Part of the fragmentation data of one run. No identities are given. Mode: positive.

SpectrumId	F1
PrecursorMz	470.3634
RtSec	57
ProductMz	Intensity
74.098	0.04
89.059	0.05
102.129	0.04
133.085	0.07
215.202	0.03
259.226	0.04
327.200	0.11
429.140	0.06
453.343	0.39
470.368	1.00

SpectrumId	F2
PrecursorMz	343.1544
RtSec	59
ProductMz	Intensity
105.033	0.23
163.074	1.00
234.064	0.09
283.260	0.05
287.075	0.07
301.143	0.12
302.148	0.58
326.211	0.05

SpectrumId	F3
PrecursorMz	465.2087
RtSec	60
ProductMz	Intensity
59.063	0.06
293.037	0.02
301.142	0.03
349.103	0.06
385.294	0.06
397.193	0.01
405.164	0.15
405.191	0.02
420.993	0.02
465.210	1.00

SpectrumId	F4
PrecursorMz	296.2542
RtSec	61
ProductMz	Intensity
149.023	1.00
205.087	0.19
279.159	0.21
296.256	0.17

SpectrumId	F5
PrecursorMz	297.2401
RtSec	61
ProductMz	Intensity
149.022	0.94
150.026	1.00
205.091	0.09
206.086	0.27
210.160	0.05
279.231	0.11
280.160	0.41
281.048	0.05

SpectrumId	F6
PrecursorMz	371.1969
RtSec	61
ProductMz	Intensity
59.062	0.61
157.104	0.05
159.122	0.04
175.016	0.13
185.134	0.05
268.265	0.21
275.275	0.05
315.128	0.18
336.294	0.04
371.198	1.00

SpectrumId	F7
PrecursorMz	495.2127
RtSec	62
ProductMz	Intensity
184.073	0.24
185.076	0.07
435.174	0.04
435.200	0.01
437.212	0.01
477.320	0.03
495.215	1.00

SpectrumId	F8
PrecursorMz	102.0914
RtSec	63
ProductMz	Intensity
60.047	1.00
60.083	0.24
102.093	0.63

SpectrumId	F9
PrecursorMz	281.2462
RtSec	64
ProductMz	Intensity
149.023	0.51
150.026	0.73
151.028	1.00
206.087	0.05
207.092	0.15
263.234	0.04
281.246	0.12

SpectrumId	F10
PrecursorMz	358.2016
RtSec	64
ProductMz	Intensity
91.056	0.08
149.023	0.08
228.092	0.08
256.964	0.61
297.990	0.09
313.132	0.11
313.148	0.15
323.252	0.10
341.096	1.00
358.201	0.84

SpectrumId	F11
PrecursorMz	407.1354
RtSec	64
ProductMz	Intensity
59.059	0.01
87.067	0.01
129.102	0.01
154.939	0.01
195.119	0.02
208.125	0.01
313.322	0.07
347.145	0.03
347.160	0.01
407.138	1.00

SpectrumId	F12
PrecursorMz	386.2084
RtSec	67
ProductMz	Intensity
159.080	0.15
173.132	0.05
187.113	0.05
201.126	0.05
215.143	0.31
219.138	0.11
257.057	0.04
313.121	1.00
369.186	0.44
386.210	0.66

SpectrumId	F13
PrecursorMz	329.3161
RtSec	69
ProductMz	Intensity
98.986	0.04
176.986	0.05
251.003	0.06
268.263	1.00
312.223	0.05
329.317	0.68

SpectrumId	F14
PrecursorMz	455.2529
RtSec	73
ProductMz	Intensity
59.062	0.51
119.083	0.03
414.270	0.02
438.363	0.04
455.254	1.00

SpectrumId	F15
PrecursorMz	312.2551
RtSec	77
ProductMz	Intensity
57.071	0.08
121.065	0.14
165.091	0.09
183.100	1.00
239.169	0.08
277.210	0.11
295.177	0.12
295.213	0.41
295.242	0.15
312.256	0.71

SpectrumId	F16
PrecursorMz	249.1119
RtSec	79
ProductMz	Intensity
69.039	0.04
105.070	0.17
133.064	1.00
148.083	0.06
165.089	0.04
219.112	0.13
249.112	0.50

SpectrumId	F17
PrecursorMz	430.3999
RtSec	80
ProductMz	Intensity
59.063	0.20
88.111	0.03
127.077	0.02
133.063	0.02
279.122	0.02
297.301	0.06
392.313	0.03
412.308	0.02
413.359	0.02
430.401	1.00

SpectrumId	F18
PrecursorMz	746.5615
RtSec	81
ProductMz	Intensity
229.218	0.01
273.237	0.02
332.331	0.24
487.155	0.01
595.445	0.02
649.445	0.01
710.388	0.02
729.524	0.02
729.552	0.03
746.562	1.00

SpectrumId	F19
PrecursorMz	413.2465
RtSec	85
ProductMz	Intensity
59.063	1.00
88.113	0.14
115.072	0.06
119.086	0.08
133.065	0.31
279.115	0.18
279.134	0.12
301.143	0.06
350.307	0.20
395.287	0.25

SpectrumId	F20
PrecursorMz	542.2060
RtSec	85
ProductMz	Intensity
215.136	0.03
223.053	0.04
279.115	0.04
297.130	0.04
353.189	0.03
430.085	0.04
486.123	0.04
486.151	0.09
525.404	0.12
542.204	1.00

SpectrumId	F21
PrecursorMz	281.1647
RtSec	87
ProductMz	Intensity
121.026	0.05
122.031	0.05
149.024	0.54
150.026	0.78
151.027	1.00
206.090	0.05
207.091	0.21
281.165	0.27

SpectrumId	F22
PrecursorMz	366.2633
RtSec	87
ProductMz	Intensity
88.113	1.00
195.123	0.09
331.261	0.05
348.291	0.11
349.294	0.17
366.266	0.40

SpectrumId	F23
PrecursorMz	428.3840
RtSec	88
ProductMz	Intensity
59.062	0.20
267.162	0.95
285.171	0.04
308.181	0.06
327.184	0.22
327.212	0.08
368.215	0.06
392.308	0.07
411.215	0.05
428.382	1.00

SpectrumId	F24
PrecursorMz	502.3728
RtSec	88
ProductMz	Intensity
121.065	0.03
133.086	0.04
165.091	0.03
177.111	0.02
209.117	0.02
247.207	0.04
291.229	0.07
359.204	0.19
485.343	0.57
502.372	1.00

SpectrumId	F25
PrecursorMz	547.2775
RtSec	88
ProductMz	Intensity
119.086	0.13
184.074	0.22
292.237	0.08
336.261	0.10
383.142	0.07
403.239	0.12
404.233	0.18
529.371	0.08
530.377	0.91
547.273	1.00

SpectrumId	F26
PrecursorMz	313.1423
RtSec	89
ProductMz	Intensity
91.055	0.75
149.023	1.00
172.166	0.09
205.084	0.33
239.075	0.06
268.258	0.09
296.175	0.04
313.144	0.67

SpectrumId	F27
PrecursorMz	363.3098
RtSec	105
ProductMz	Intensity
59.063	0.13
89.060	0.12
133.088	0.13
149.020	0.13
195.121	1.00
281.188	0.24
322.270	0.12
328.226	0.22
328.264	0.15
363.306	0.80

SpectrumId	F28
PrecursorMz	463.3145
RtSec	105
ProductMz	Intensity
59.062	0.11
102.126	0.01
301.134	0.01
320.239	0.02
383.324	0.05
403.142	0.01
428.304	0.01
446.122	0.05
446.209	0.02
463.315	1.00

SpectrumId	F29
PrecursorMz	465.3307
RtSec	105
ProductMz	Intensity
59.063	0.28
102.124	0.02
197.069	0.03
220.124	0.03
235.150	0.08
237.161	0.02
301.136	0.05
331.143	0.05
448.247	0.03
465.330	1.00

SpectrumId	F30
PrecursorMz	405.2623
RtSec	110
ProductMz	Intensity
59.063	0.39
120.079	0.28
127.115	1.00
149.027	0.50
184.072	0.46
322.216	0.61
345.205	0.16
364.183	0.48

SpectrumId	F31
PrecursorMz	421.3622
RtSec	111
ProductMz	Intensity
59.064	0.27
143.118	0.14
256.996	0.09
314.002	0.03
339.308	0.03
361.155	0.04
403.290	0.06
403.310	0.06
404.304	0.04
421.360	1.00

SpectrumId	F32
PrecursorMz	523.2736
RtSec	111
ProductMz	Intensity
59.063	0.19
104.106	0.03
184.074	0.16
185.076	0.05
237.169	0.02
394.338	0.02
463.295	0.01
505.328	0.04
505.353	0.04
523.272	1.00

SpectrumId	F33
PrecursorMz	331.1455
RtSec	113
ProductMz	Intensity
149.025	0.04
205.101	0.07
220.124	0.55
235.146	1.00
313.137	0.10
314.150	0.07
331.148	0.15

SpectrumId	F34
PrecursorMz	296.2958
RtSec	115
ProductMz	Intensity
149.023	1.00
205.086	0.18
279.159	0.22

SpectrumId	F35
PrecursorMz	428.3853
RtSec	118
ProductMz	Intensity
59.063	1.00
88.114	0.22
102.135	0.12
293.177	0.48
294.178	0.16
309.280	0.83
393.320	0.15
410.324	0.24
411.306	0.32
411.361	0.08

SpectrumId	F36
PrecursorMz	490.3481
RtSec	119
ProductMz	Intensity
59.064	1.00
88.122	0.10
217.108	0.10
313.263	0.79
327.264	0.12
371.255	0.20
430.248	0.21
447.251	0.29
455.318	0.22
455.333	0.22

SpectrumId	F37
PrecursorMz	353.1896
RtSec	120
ProductMz	Intensity
83.050	0.06
147.116	0.04
301.291	0.05
318.282	0.04
319.298	0.16
335.299	0.05
336.320	1.00
353.187	0.90

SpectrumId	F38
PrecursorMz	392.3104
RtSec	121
ProductMz	Intensity
149.023	1.00
150.027	0.52
167.037	0.22
168.040	0.08
205.081	0.09
262.176	0.62
279.169	0.06
280.163	0.22
357.235	0.05
374.302	0.39

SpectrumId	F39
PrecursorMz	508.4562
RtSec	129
ProductMz	Intensity
88.112	0.40
321.033	0.10
323.038	0.14
377.084	0.16
378.098	0.37
379.096	0.44
434.157	0.15
435.159	0.50
491.225	0.92
508.452	1.00

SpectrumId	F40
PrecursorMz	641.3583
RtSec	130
ProductMz	Intensity
111.091	0.47
531.257	0.03
581.223	0.03
641.359	1.00

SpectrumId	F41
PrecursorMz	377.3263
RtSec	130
ProductMz	Intensity
89.061	0.22
133.086	0.15
147.020	0.13
151.100	0.07
195.123	1.00
217.051	0.10
241.067	0.07
256.962	0.61
261.049	0.17
295.197	0.28

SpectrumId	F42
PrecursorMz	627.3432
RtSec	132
ProductMz	Intensity
97.075	0.26
219.175	0.07
220.178	0.04
301.143	0.08
554.214	0.03
610.269	0.06
610.284	0.07
610.364	0.04
625.372	0.05
627.342	1.00

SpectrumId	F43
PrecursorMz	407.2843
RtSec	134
ProductMz	Intensity
129.106	0.07
149.022	1.00
167.037	0.07
279.151	0.07
301.141	0.15
349.227	0.05
366.297	0.07
389.269	0.87
389.413	0.05
407.279	0.05

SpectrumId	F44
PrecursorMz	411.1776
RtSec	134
ProductMz	Intensity
59.062	0.19
133.065	0.24
310.169	1.00
327.079	0.13
351.191	0.20
351.205	0.13
353.249	0.19
369.125	0.20
370.195	0.13
411.176	0.93

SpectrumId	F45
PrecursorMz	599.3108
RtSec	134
ProductMz	Intensity
364.181	0.14
397.196	0.12
470.223	0.36
470.237	0.19
531.278	0.48
581.486	0.11
582.230	0.18
582.251	0.38
582.456	0.19
599.320	1.00

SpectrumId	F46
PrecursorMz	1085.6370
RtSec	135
ProductMz	Intensity
434.307	0.10
555.368	1.00
1085.644	0.44

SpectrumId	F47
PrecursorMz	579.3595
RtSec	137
ProductMz	Intensity
301.141	1.00
301.212	0.25
579.364	0.21

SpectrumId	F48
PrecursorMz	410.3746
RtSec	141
ProductMz	Intensity
59.062	0.27
132.107	0.02
132.139	0.05
150.025	0.01
309.204	0.02
369.221	0.02
393.285	0.03
393.328	0.02
410.372	1.00

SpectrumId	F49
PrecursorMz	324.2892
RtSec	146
ProductMz	Intensity
149.024	1.00
205.088	0.38
223.104	0.09
279.087	0.07
279.159	0.84
289.159	0.08
306.176	0.07
307.182	0.11
307.254	0.08
324.290	0.47

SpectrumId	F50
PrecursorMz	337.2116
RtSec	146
ProductMz	Intensity
59.063	1.00
337.214	0.75

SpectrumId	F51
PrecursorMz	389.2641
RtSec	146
ProductMz	Intensity
111.091	0.12
149.024	0.53
167.030	0.08
285.170	0.21
303.180	0.14
329.237	0.10
353.310	0.12
372.281	0.10
372.314	0.21
389.265	1.00

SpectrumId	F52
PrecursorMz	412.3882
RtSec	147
ProductMz	Intensity
59.063	0.32
311.294	0.04
327.222	0.04
354.198	0.03
371.227	0.06
376.320	0.24
394.377	0.02
395.305	0.02
395.344	0.03
412.388	1.00

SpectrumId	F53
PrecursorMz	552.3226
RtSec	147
ProductMz	Intensity
88.113	0.12
331.145	0.06
428.981	0.04
476.236	0.11
494.228	0.05
494.257	0.05
534.392	0.05
535.281	0.04
535.306	0.07
552.316	1.00

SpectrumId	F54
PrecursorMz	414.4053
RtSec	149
ProductMz	Intensity
59.062	0.27
88.111	0.15
102.129	0.12
301.133	0.13
376.314	0.31
379.352	0.17
396.321	0.10
397.284	0.10
397.302	0.31
414.407	1.00

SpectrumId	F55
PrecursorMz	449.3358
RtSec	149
ProductMz	Intensity
59.062	1.00
329.202	0.12
359.206	0.04
389.217	0.13
389.247	0.21
393.085	0.17
397.342	0.13
414.232	0.18
432.348	0.27

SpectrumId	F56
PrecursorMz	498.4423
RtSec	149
ProductMz	Intensity
89.059	0.21
133.084	0.28
134.088	0.17
241.157	0.11
283.175	0.47
284.179	0.91
285.179	1.00
372.965	0.21
457.343	0.11
481.397	0.79

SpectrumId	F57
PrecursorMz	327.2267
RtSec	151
ProductMz	Intensity
62.064	0.01
98.984	0.04
168.058	0.01
174.992	0.03
215.022	0.04
250.990	0.01
251.005	0.01
251.061	0.01
310.317	0.02
327.226	1.00

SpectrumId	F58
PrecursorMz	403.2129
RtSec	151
ProductMz	Intensity
321.211	0.87
343.199	0.10
362.233	0.06
403.212	1.00

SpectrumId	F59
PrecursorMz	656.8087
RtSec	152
ProductMz	Intensity
525.180	0.07
527.184	0.08
581.242	0.31
582.244	0.08
583.249	0.36
637.304	0.87
639.311	1.00
640.316	0.15
654.330	0.16
656.808	0.31

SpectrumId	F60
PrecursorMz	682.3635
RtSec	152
ProductMz	Intensity
525.178	0.02
581.241	0.10
637.303	0.21
682.362	1.00

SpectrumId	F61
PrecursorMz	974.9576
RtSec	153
ProductMz	Intensity
581.241	0.15
637.305	1.00
638.306	0.13
639.309	0.07
654.332	0.23
659.287	0.69
660.288	0.04
966.446	0.05
974.960	0.71

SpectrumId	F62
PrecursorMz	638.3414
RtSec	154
ProductMz	Intensity
337.024	0.09
338.027	0.05
393.086	0.08
394.091	0.07
470.123	0.05
525.180	0.10
526.184	0.33
581.243	0.23
582.246	1.00

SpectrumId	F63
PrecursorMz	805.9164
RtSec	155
ProductMz	Intensity
525.176	0.06
581.248	0.27
581.270	0.05
637.310	0.69
654.340	0.05
656.269	0.11
659.271	0.07
797.411	0.72
797.890	0.04
805.921	1.00

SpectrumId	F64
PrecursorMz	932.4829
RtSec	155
ProductMz	Intensity
581.240	0.10
637.306	1.00
654.333	0.51
932.480	0.16

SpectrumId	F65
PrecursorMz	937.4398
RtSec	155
ProductMz	Intensity
301.142	0.37
637.307	0.06
659.287	1.00
937.439	0.98

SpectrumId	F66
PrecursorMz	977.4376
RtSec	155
ProductMz	Intensity
659.287	1.00
660.290	0.07
977.438	0.87

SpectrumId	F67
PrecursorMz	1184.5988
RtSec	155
ProductMz	Intensity
397.205	0.05
531.275	1.00
548.299	0.15
637.307	0.06
1184.602	0.47

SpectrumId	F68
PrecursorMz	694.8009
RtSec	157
ProductMz	Intensity
59.063	0.43
525.185	0.08
579.534	0.40
581.243	0.37
637.304	1.00
656.277	0.33
686.287	0.44
693.141	0.06
694.802	0.98

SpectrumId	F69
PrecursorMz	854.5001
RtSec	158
ProductMz	Intensity
581.242	0.13
637.305	1.00
638.310	0.06
654.330	0.52
854.505	0.07

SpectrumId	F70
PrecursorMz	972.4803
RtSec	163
ProductMz	Intensity
581.242	0.14
637.305	1.00
638.307	0.08
654.331	0.29
972.479	0.24

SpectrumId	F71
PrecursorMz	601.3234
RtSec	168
ProductMz	Intensity
71.062	0.23
219.173	0.02
415.255	0.03
416.252	0.02
471.233	0.03
472.236	0.05
528.300	0.02
583.280	0.03
592.935	0.07
601.327	1.00

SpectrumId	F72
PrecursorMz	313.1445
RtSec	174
ProductMz	Intensity
91.056	0.67
149.024	1.00
205.087	0.42
212.123	0.10
263.243	0.11
281.235	0.09
295.192	0.04
313.140	0.50

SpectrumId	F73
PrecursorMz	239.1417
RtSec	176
ProductMz	Intensity
59.054	0.18
84.084	0.42
105.034	0.34
126.110	0.18
127.046	0.49
128.034	0.20
152.074	0.39
163.075	0.82
170.078	0.44
197.091	1.00

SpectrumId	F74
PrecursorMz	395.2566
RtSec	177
ProductMz	Intensity
235.065	0.02
294.184	0.05
303.273	0.02
312.190	0.02
321.208	0.11
335.222	0.05
359.344	0.02
377.322	0.02
378.343	0.02
395.258	1.00

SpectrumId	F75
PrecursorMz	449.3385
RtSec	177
ProductMz	Intensity
59.062	0.50
88.113	0.03
366.189	0.08
368.335	0.05
368.356	0.03
386.361	0.10
414.346	0.09
431.315	0.03
449.339	1.00

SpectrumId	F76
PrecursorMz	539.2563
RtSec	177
ProductMz	Intensity
131.087	0.04
159.079	0.22
175.013	0.08
231.076	0.09
261.113	0.08
357.068	0.04
477.247	0.05
479.203	0.03
483.196	0.19
539.255	1.00

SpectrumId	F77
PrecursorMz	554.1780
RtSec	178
ProductMz	Intensity
207.031	0.10
223.063	0.22
266.997	0.17
281.051	0.19
297.080	0.06
355.071	0.61
371.101	1.00
519.140	0.07
537.150	0.08
554.178	0.31

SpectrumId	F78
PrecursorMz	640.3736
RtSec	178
ProductMz	Intensity
102.127	1.00
285.016	0.18
339.283	0.15
580.276	0.98
580.319	0.19
582.240	0.20
584.250	0.78
595.493	0.13
605.207	0.13
622.395	0.20

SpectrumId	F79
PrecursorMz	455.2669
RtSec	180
ProductMz	Intensity
240.231	0.07
321.208	1.00
335.220	0.09
394.939	0.05
395.244	0.21
414.260	0.21
414.277	0.16
455.269	0.98

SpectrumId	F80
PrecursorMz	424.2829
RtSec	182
ProductMz	Intensity
96.994	0.03
222.121	0.02
237.147	0.29
239.149	0.03
266.151	0.12
323.221	0.04
407.338	0.06
422.252	0.04
422.276	0.06
424.281	1.00

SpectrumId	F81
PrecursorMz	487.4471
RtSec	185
ProductMz	Intensity
102.127	1.00
339.287	0.34
353.276	0.26
367.282	0.70
427.295	0.92
427.335	0.19
446.253	0.29
470.343	0.69
470.429	0.20
487.448	0.81

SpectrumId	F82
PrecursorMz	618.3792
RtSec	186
ProductMz	Intensity
88.113	0.27
119.090	0.02
531.270	0.06
618.372	1.00

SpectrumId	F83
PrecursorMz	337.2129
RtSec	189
ProductMz	Intensity
59.062	1.00
201.046	0.05
279.091	0.07
337.215	0.73

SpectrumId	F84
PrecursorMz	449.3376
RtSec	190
ProductMz	Intensity
59.062	0.44
104.992	0.08
307.249	0.07
315.226	0.09
367.281	1.00
389.260	0.30
449.340	1.00

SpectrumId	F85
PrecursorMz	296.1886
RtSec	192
ProductMz	Intensity
149.023	1.00
205.085	0.17
279.158	0.18

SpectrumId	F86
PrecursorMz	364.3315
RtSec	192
ProductMz	Intensity
149.023	0.08
253.251	0.06
254.259	0.06
255.261	0.14
273.272	0.07
323.225	0.94
327.284	0.06
329.297	1.00
347.307	0.71
364.331	0.24

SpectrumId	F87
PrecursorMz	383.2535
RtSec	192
ProductMz	Intensity
301.142	0.08
323.225	1.00
383.253	0.87

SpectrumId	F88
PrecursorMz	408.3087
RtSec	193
ProductMz	Intensity
81.019	0.12
149.023	0.09
206.150	0.10
220.166	0.11
221.174	0.83
250.177	1.00
266.171	0.30
362.303	0.28
391.283	0.08
408.309	0.83

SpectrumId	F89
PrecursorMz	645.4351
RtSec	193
ProductMz	Intensity
301.074	0.06
301.142	1.00
367.281	0.12
585.387	0.05

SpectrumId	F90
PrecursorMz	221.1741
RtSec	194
ProductMz	Intensity
162.112	1.00
165.054	0.76
203.077	0.84
205.144	0.28

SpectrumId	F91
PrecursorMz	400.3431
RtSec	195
ProductMz	Intensity
81.074	0.08
95.087	0.06
161.129	0.07
189.166	0.07
193.194	0.10
273.256	0.53
291.266	1.00
311.296	0.07
365.304	0.58
383.313	0.65

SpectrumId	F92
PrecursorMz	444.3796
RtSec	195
ProductMz	Intensity
59.063	0.51
310.212	0.03
323.225	0.04
324.228	0.13
384.255	0.04
444.378	1.00

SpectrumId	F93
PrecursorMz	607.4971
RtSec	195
ProductMz	Intensity
301.140	1.00
323.226	0.82
329.240	0.57
341.245	0.06
607.494	0.80

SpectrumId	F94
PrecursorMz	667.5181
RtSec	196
ProductMz	Intensity
301.144	0.02
309.209	0.15
323.227	0.23
383.248	0.04
383.265	0.01
607.499	0.27
667.516	1.00

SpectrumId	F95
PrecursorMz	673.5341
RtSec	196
ProductMz	Intensity
329.242	1.00
367.285	0.18
389.263	0.10
613.503	0.19
673.532	0.87

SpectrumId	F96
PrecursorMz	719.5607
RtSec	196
ProductMz	Intensity
184.074	0.03
185.080	0.03
301.147	0.02
329.239	0.09
329.262	0.04
413.263	0.28
413.286	0.05
659.283	0.15
675.515	0.03
719.556	1.00

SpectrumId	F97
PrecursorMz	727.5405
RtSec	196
ProductMz	Intensity
309.211	0.14
323.227	0.16
383.245	0.06
443.271	0.20
607.494	0.22
667.516	1.00
727.537	0.13

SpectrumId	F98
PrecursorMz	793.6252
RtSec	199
ProductMz	Intensity
221.176	0.09
250.179	0.06
408.296	1.00
793.621	0.29

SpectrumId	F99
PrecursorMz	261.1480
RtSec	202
ProductMz	Intensity
98.975	1.00
99.975	0.12
140.003	0.27
140.999	0.15
159.032	0.26
160.002	0.29
160.033	0.61
184.135	0.17
201.056	0.18
219.124	0.12

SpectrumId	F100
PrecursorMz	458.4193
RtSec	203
ProductMz	Intensity
59.061	0.06
88.113	0.60
315.189	0.08
324.211	0.04
398.289	0.05
398.374	0.03
423.313	0.06
423.355	0.10
441.322	0.11
458.425	1.00

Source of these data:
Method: positive mode QTOF lipidomics
Run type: pooled QC
Project: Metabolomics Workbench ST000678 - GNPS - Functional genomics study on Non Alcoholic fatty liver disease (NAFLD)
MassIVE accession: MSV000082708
